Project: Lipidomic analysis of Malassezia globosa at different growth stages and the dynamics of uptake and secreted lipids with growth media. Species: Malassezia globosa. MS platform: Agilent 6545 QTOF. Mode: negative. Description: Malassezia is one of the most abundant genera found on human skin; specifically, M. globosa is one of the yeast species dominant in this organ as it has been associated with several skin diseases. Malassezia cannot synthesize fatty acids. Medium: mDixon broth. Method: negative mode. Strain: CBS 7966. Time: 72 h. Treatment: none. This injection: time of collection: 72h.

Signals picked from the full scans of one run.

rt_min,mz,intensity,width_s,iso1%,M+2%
8.94,103.002,1.4e3,3,-,-
8.95,177.002,1.0e3,4,-,-
8.96,501.307,9.0e2,9,-,-
8.98,161.005,1.2e3,3,-,-
8.98,220.028,1.1e3,5,-,-
8.99,128.998,1.3e3,5,-,-
9.01,247.024,1.6e3,5,-,-
9.01,104.997,1.7e3,2,-,-
9.03,113.003,1.6e3,11,-,-
9.03,206.015,1.1e3,2,-,-
9.04,116.025,1.4e3,1,-,-
9.04,173.027,8.7e2,5,-,-
9.06,219.029,1.4e3,3,-,-
9.07,149.004,1.1e3,2,-,-
9.07,218.929,1.2e3,3,-,-
9.07,176.020,1.2e3,2,-,-
9.07,428.289,1.1e3,8,-,-
9.07,235.024,1.1e3,7,-,-
9.08,104.021,1.2e3,3,-,-
9.08,219.049,8.8e2,13,-,-
9.08,311.297,1.0e3,2,-,-
9.09,234.026,1.4e3,7,-,-
9.09,112.007,1.3e3,5,-,-
9.10,221.025,8.7e2,7,-,-
9.10,103.002,1.8e3,5,-,-
9.12,128.002,8.9e2,16,-,-
9.12,230.014,8.7e2,10,-,-
9.13,247.024,1.8e3,4,-,-
9.13,128.998,1.4e3,2,-,-
9.14,175.873,1.0e3,6,-,-
9.14,189.022,8.5e2,10,-,-
9.15,136.863,1.5e3,10,-,-
9.15,163.004,8.4e2,6,-,-
9.16,217.035,8.6e2,11,-,-
9.18,915.601,1.1e3,4,51,-
9.18,203.035,9.1e2,6,-,-
9.18,246.064,8.4e2,4,-,-
9.20,785.174,1.1e3,5,-,-
9.22,156.014,1.3e3,15,-,-
9.22,784.172,1.4e3,10,-,-
9.22,247.028,1.1e3,2,-,-
9.23,738.184,9.6e2,10,-,-
9.24,783.171,1.7e3,12,-,-
9.25,782.175,1.0e3,7,-,-
9.25,230.015,9.8e2,4,-,-
9.25,811.183,9.1e2,12,-,-
9.27,177.017,1.2e3,7,-,-
9.27,812.182,8.4e2,5,-,-
9.28,231.012,1.1e3,15,-,-
9.28,339.328,9.5e2,6,-,-
9.29,429.286,1.3e3,11,-,-
9.30,737.183,1.1e3,14,-,-
9.30,461.311,9.6e2,2,-,-
9.31,134.894,9.1e2,5,-,-
9.33,233.030,8.4e2,14,-,-
9.33,263.035,9.5e2,3,-,-
9.34,174.025,1.4e3,4,-,-
9.34,669.511,1.1e3,4,-,-
9.35,337.207,1.0e3,3,-,-
9.36,284.269,9.0e2,4,-,-
9.37,532.319,1.0e3,4,-,-
9.38,173.028,1.0e3,4,-,-
9.39,457.299,9.6e2,6,-,-
9.40,107.025,1.1e3,4,-,-
9.40,104.021,1.0e3,5,-,-
9.40,160.010,9.2e2,7,-,-
9.40,485.316,9.2e2,13,-,-
9.40,203.035,8.4e2,6,-,-
9.43,169.834,9.1e2,4,-,-
9.45,206.015,1.0e3,5,-,-
9.46,174.828,9.9e2,3,-,-
9.47,235.023,1.1e3,13,-,-
9.47,239.060,8.4e2,8,-,-
9.48,128.002,9.0e2,7,-,-
9.49,231.015,1.0e3,4,-,-
9.50,443.352,8.8e2,14,-,-
9.50,201.056,8.3e2,12,-,-
9.52,217.033,1.0e3,2,-,-
9.53,173.010,8.7e2,5,-,-
9.54,231.013,1.3e3,8,-,-
9.54,451.294,1.2e3,6,-,-
9.54,119.025,1.0e3,4,-,-
9.54,337.207,9.0e2,7,-,-
9.55,245.029,1.0e3,8,-,-
9.55,957.969,9.4e2,5,-,-
9.55,104.001,8.6e2,5,-,-
9.55,175.873,8.3e2,2,-,-
9.57,104.997,1.4e3,9,-,-
9.59,248.025,1.8e3,15,-,-
9.63,105.017,1.2e3,4,-,-
9.65,871.187,9.4e2,9,-,-
9.65,489.320,8.9e2,3,-,-
9.66,417.322,1.3e3,2,-,-
9.66,165.041,1.0e3,9,-,-
9.66,223.029,1.2e3,6,-,-
9.66,233.030,1.0e3,2,-,-
9.67,149.005,1.4e3,2,-,-
9.67,177.016,1.1e3,3,-,-
9.67,186.956,8.9e2,4,-,-
9.68,239.060,1.2e3,7,-,-
9.68,104.020,9.3e2,3,-,-
9.68,163.003,9.3e2,2,-,-
9.69,172.830,1.4e3,38,-,-
9.73,339.328,8.5e2,4,-,-
9.73,219.011,8.4e2,9,-,-
9.74,203.034,9.2e2,4,-,-
9.74,217.035,8.9e2,7,-,-
9.74,220.028,8.9e2,9,-,-
9.75,159.021,1.0e3,5,-,-
9.75,245.030,9.8e2,11,-,-
9.75,160.009,8.4e2,17,-,-
9.76,246.027,1.7e3,3,-,-
9.78,265.149,9.1e2,4,-,-
9.78,207.011,1.2e3,14,-,-
9.79,247.061,9.5e2,19,-,-
9.83,220.028,1.1e3,4,-,-
9.84,221.025,9.6e2,11,-,-
9.85,489.315,1.1e3,33,-,-
9.85,176.020,9.8e2,4,-,-
9.87,247.024,1.4e3,6,-,-
9.89,190.019,1.8e3,3,-,-
9.90,103.002,1.7e3,4,-,-
9.91,123.902,1.7e3,8,-,-
9.91,1036.994,9.6e2,8,-,-
9.93,160.009,8.3e2,7,-,-
9.93,219.049,8.6e2,6,-,-
9.94,155.017,1.2e3,4,-,-
9.95,159.022,1.0e3,2,-,-
9.96,218.032,1.6e3,8,-,-
9.97,284.268,8.6e2,3,-,-
9.99,206.015,1.2e3,11,-,-
10.00,471.381,8.3e2,9,-,-
10.00,244.029,8.3e2,6,-,-
10.00,128.999,1.2e3,10,-,-
10.01,218.014,1.1e3,5,-,-
10.01,201.055,8.4e2,3,-,-
10.02,489.310,8.9e2,7,-,-
10.02,176.020,8.6e2,16,-,-
10.03,247.024,1.6e3,10,-,-
10.03,231.013,1.5e3,5,-,-
10.03,161.004,9.7e2,7,-,-
10.06,177.002,9.4e2,2,-,-
10.06,192.015,9.1e2,1,-,-
10.06,200.023,8.4e2,5,-,-
10.08,274.023,8.9e2,2,-,-
10.08,233.029,8.3e2,14,-,-
10.09,132.924,1.5e3,2,-,-
10.10,983.992,9.4e2,13,-,-
10.11,159.023,8.5e2,3,-,-
10.12,235.021,9.3e2,4,-,-
10.12,559.333,8.4e2,7,-,-
10.13,646.516,1.4e3,3,-,-
10.13,219.011,9.6e2,5,-,-
10.14,337.207,9.2e2,8,-,-
10.14,443.351,8.3e2,10,-,-
10.15,173.011,1.3e3,2,-,-
10.19,245.029,9.3e2,6,-,-
10.21,247.026,9.2e2,4,-,-
10.21,234.026,1.2e3,10,-,-
10.21,217.015,9.1e2,3,-,-
10.25,132.013,1.8e3,4,-,-
10.25,221.023,9.4e2,4,-,-
10.26,119.025,9.9e2,3,-,-
10.27,156.014,1.4e3,2,-,-
10.28,247.061,8.7e2,13,-,-
10.28,159.022,8.5e2,8,-,-
10.29,104.021,9.1e2,3,-,-
10.29,206.014,1.2e3,7,-,-
10.29,173.027,9.1e2,4,-,-
10.30,489.316,1.2e3,11,-,-
10.31,274.021,9.5e2,5,-,-
10.31,174.829,9.2e2,3,-,-
10.31,145.016,8.7e2,10,-,-
10.32,235.023,1.4e3,2,-,-
10.33,461.310,9.3e2,3,-,-
10.33,160.008,8.7e2,4,-,-
10.35,218.014,1.0e3,6,-,-
10.36,177.016,1.1e3,9,-,-
10.36,246.066,8.4e2,3,-,-
10.37,105.017,1.6e3,9,-,-
10.37,149.004,1.4e3,4,-,-
10.39,176.020,1.0e3,3,-,-
10.41,206.014,1.2e3,3,-,-
10.41,701.587,1.1e3,11,-,-
10.42,125.900,1.4e3,2,-,-
10.42,247.062,8.7e2,7,-,-
10.42,102.005,9.2e2,9,-,-
10.44,221.025,9.8e2,11,-,-
10.46,119.025,8.6e2,6,-,-
10.46,471.383,8.6e2,3,-,-
10.47,955.971,1.7e3,50,21,-
10.47,139.007,1.4e3,5,-,-
10.47,231.012,1.2e3,17,-,-
10.47,219.048,1.0e3,4,-,-
10.48,161.004,9.1e2,6,-,-
10.49,163.004,8.3e2,5,-,-
10.50,532.321,8.3e2,4,-,-
10.51,112.007,1.5e3,2,-,-
10.52,886.203,8.6e2,6,-,-
10.52,812.204,1.3e3,7,-,-
10.54,885.203,1.1e3,6,-,-
10.54,206.016,1.0e3,10,-,-
10.55,263.035,9.8e2,10,-,-
10.55,856.195,1.2e3,7,-,-
10.55,230.014,1.2e3,5,-,-
10.55,128.001,1.0e3,2,-,-
10.56,170.833,1.7e3,12,-,-
10.56,148.008,1.2e3,2,-,-
10.56,207.010,1.0e3,6,-,-
10.56,811.203,1.6e3,11,-,-
10.56,417.323,8.4e2,20,-,-
10.57,859.189,1.3e3,7,-,-
10.57,247.061,1.5e3,2,-,-
10.57,219.049,1.2e3,3,-,-
10.58,159.022,1.1e3,3,-,-
10.58,233.029,8.5e2,3,-,-
10.59,175.021,1.8e3,19,-,-
10.60,160.009,8.8e2,2,-,-
10.63,339.201,1.6e3,3,-,-
10.64,517.318,8.3e2,3,-,-
10.66,190.019,1.4e3,6,-,-
10.66,200.059,1.0e3,8,-,-
10.66,107.025,9.2e2,7,-,-
10.66,160.008,9.2e2,6,-,-
10.66,221.008,8.7e2,5,-,-
10.66,158.036,8.7e2,8,-,-
10.66,119.025,8.3e2,6,-,-
10.67,558.331,9.8e2,2,-,-
10.67,193.012,8.4e2,7,-,-
10.68,159.021,9.1e2,6,-,-
10.68,116.025,8.9e2,5,-,-
10.68,134.894,8.4e2,6,-,-
10.69,245.028,9.0e2,11,-,-
10.70,132.923,1.2e3,8,-,-
10.71,173.028,9.1e2,4,-,-
10.72,489.315,1.6e3,23,-,-
10.73,262.039,1.1e3,1,-,-
10.73,161.004,1.3e3,11,-,-
10.73,471.383,1.0e3,5,-,-
10.73,177.017,9.1e2,8,-,-
10.77,530.321,1.6e3,3,-,-
10.77,185.010,9.1e2,11,-,-
10.78,246.027,1.6e3,9,-,-
10.79,160.010,8.6e2,1,-,-
10.80,168.836,1.4e3,4,-,-
10.85,149.004,1.5e3,3,-,-
10.85,173.010,1.3e3,14,-,-
10.85,200.026,9.1e2,3,-,-
10.85,223.028,8.7e2,12,-,-
10.87,159.023,8.8e2,4,-,-
10.87,239.060,1.4e3,5,-,-
10.88,193.012,9.3e2,5,-,-
10.89,165.042,9.8e2,4,-,-
10.89,218.014,9.4e2,12,-,-
10.91,128.002,9.7e2,3,-,-
10.91,119.025,8.9e2,6,-,-
10.91,202.998,8.6e2,2,-,-
10.91,134.894,8.3e2,3,-,-
10.92,105.017,1.4e3,2,-,-
10.92,128.999,1.3e3,8,-,-
10.92,103.002,1.9e3,3,-,-
10.92,107.025,1.0e3,9,-,-
10.93,577.486,1.2e3,2,-,-
10.93,156.014,1.5e3,10,-,-
10.93,767.177,8.9e2,11,-,-
10.94,255.234,9.5e2,10,-,-
10.96,489.324,1.2e3,3,-,-
10.96,104.001,8.7e2,6,-,-
10.96,246.063,8.4e2,2,-,-
10.96,104.997,1.9e3,1,-,-
10.96,293.180,1.4e3,5,-,-
11.00,134.894,8.5e2,6,-,-
11.00,176.020,1.1e3,4,-,-
11.00,159.021,1.0e3,6,-,-
11.01,337.206,8.3e2,8,-,-
11.02,517.321,1.0e3,16,-,-
11.03,262.038,9.7e2,7,-,-
11.05,116.929,1.1e3,3,-,-
11.05,102.005,9.7e2,8,-,-
11.07,489.319,1.3e3,5,31,-
11.10,177.002,8.5e2,3,-,-
11.11,163.003,8.9e2,14,-,-
11.11,217.035,8.3e2,10,-,-
11.11,220.028,1.1e3,8,-,-
11.12,107.025,1.2e3,6,-,-
11.12,219.028,1.5e3,5,-,-
11.12,485.325,9.8e2,2,-,-
11.13,148.007,1.4e3,2,-,-
11.13,128.999,1.4e3,5,-,-
11.14,116.026,1.1e3,4,-,-
11.14,513.330,1.1e3,3,-,-
11.16,177.017,8.8e2,4,-,-
11.16,230.015,8.9e2,12,-,-
11.17,577.485,1.5e3,3,-,-
11.17,601.485,9.2e2,5,-,-
11.17,335.013,8.7e2,15,-,-
11.19,207.011,1.4e3,7,-,-
11.19,159.021,9.8e2,4,-,-
11.23,219.029,1.3e3,7,-,-
11.23,218.032,1.5e3,10,-,-
11.24,218.015,9.4e2,2,-,-
11.26,170.833,1.7e3,10,-,-
11.27,235.023,1.3e3,9,-,-
11.28,245.030,1.2e3,5,-,-
11.29,231.013,1.2e3,10,-,-
11.29,107.025,1.0e3,5,-,-
11.32,160.008,1.1e3,2,-,-
11.32,193.012,8.4e2,3,-,-
11.33,105.017,1.2e3,9,-,-
11.34,173.011,9.5e2,5,-,-
11.34,311.169,1.7e3,17,-,-
11.34,202.997,9.0e2,4,-,-
11.36,109.041,1.1e3,2,-,-
11.37,627.502,1.3e3,4,47,-
11.37,206.014,1.2e3,7,-,-
11.37,221.009,9.3e2,3,-,-
11.38,529.322,9.2e2,14,-,-
11.38,129.002,9.7e2,3,-,-
11.38,278.034,8.4e2,5,-,-
11.39,107.025,8.7e2,2,-,-
11.40,263.035,8.5e2,2,-,-
11.42,219.049,9.4e2,3,-,-
11.43,160.009,9.9e2,12,-,-
11.44,192.015,1.0e3,7,-,-
11.44,231.010,9.7e2,4,-,-
11.45,489.315,1.4e3,27,-,-
11.46,139.007,1.1e3,2,-,-
11.48,247.025,1.8e3,16,-,-
11.49,123.902,1.5e3,8,-,-
11.49,156.014,1.4e3,5,-,-
11.49,146.012,1.7e3,3,-,-
11.49,202.998,8.7e2,4,-,-
11.49,186.957,8.7e2,4,-,-
11.51,159.021,1.0e3,4,-,-
11.52,190.019,1.7e3,1,-,-
11.52,175.873,9.0e2,9,-,-
11.53,142.924,1.2e3,3,-,-
11.53,230.015,1.2e3,5,-,-
11.53,174.828,8.4e2,2,-,-
11.54,191.016,1.7e3,4,-,-
11.55,128.998,1.3e3,4,-,-
11.56,207.010,1.0e3,6,-,-
11.56,459.316,8.7e2,7,-,-
11.59,245.029,1.0e3,8,-,-
11.60,471.382,8.3e2,10,-,-
11.61,221.024,9.5e2,5,-,-
11.62,189.022,9.3e2,8,-,-
11.63,451.296,9.7e2,3,-,-
11.65,247.062,1.1e3,5,-,-
11.67,112.007,1.3e3,6,-,-
11.67,915.601,1.3e3,6,-,-
11.67,107.025,1.1e3,3,-,-
11.69,159.022,9.5e2,5,-,-
11.72,255.234,8.3e2,16,-,-
11.74,175.874,9.0e2,3,-,-
11.78,245.029,8.7e2,4,-,-
11.78,217.035,8.6e2,41,-,-
11.79,206.015,1.0e3,19,-,-
11.79,417.323,1.2e3,9,-,-
11.80,193.012,8.9e2,9,-,-
11.82,746.611,1.5e3,9,-,-
11.83,247.062,1.0e3,3,-,-
11.83,163.004,9.5e2,4,-,-
11.83,843.612,8.9e2,9,-,-
11.85,112.007,1.3e3,7,-,-
11.86,710.653,1.1e3,8,-,-
11.87,959.224,9.8e2,6,-,-
11.88,148.007,1.3e3,2,-,-
11.88,930.214,1.0e3,6,-,-
11.88,276.019,8.3e2,5,-,-
11.88,107.025,8.4e2,5,-,-
11.89,553.485,1.0e3,4,-,-
11.89,960.220,1.0e3,6,88,-
11.90,177.016,1.1e3,4,-,-
11.90,245.029,8.5e2,5,-,-
11.92,182.988,1.1e3,4,-,-
11.93,104.021,1.2e3,4,-,-
11.93,116.928,9.3e2,6,-,-
11.93,887.222,1.2e3,7,54,-
11.93,513.329,1.1e3,3,-,-
11.94,532.318,1.2e3,4,-,-
11.94,517.321,1.2e3,16,-,-
11.95,886.221,1.4e3,7,-,-
11.95,200.024,9.9e2,6,-,-
11.95,218.929,1.4e3,3,-,-
11.95,884.224,1.1e3,6,-,-
11.96,128.002,9.4e2,6,-,-
11.97,174.828,8.7e2,3,-,-
11.98,159.023,9.0e2,3,-,-
11.99,207.010,1.3e3,5,-,-
12.00,489.315,1.5e3,29,-,-
12.00,263.034,9.1e2,5,-,-
12.02,125.900,1.2e3,2,-,-
12.02,161.005,1.2e3,15,-,-
12.02,207.012,1.1e3,4,-,-
12.02,580.505,1.1e3,5,-,-
12.03,231.013,1.2e3,7,-,-
12.03,339.328,9.6e2,4,-,-
12.04,293.180,1.6e3,2,-,-
12.04,173.028,1.1e3,3,-,-
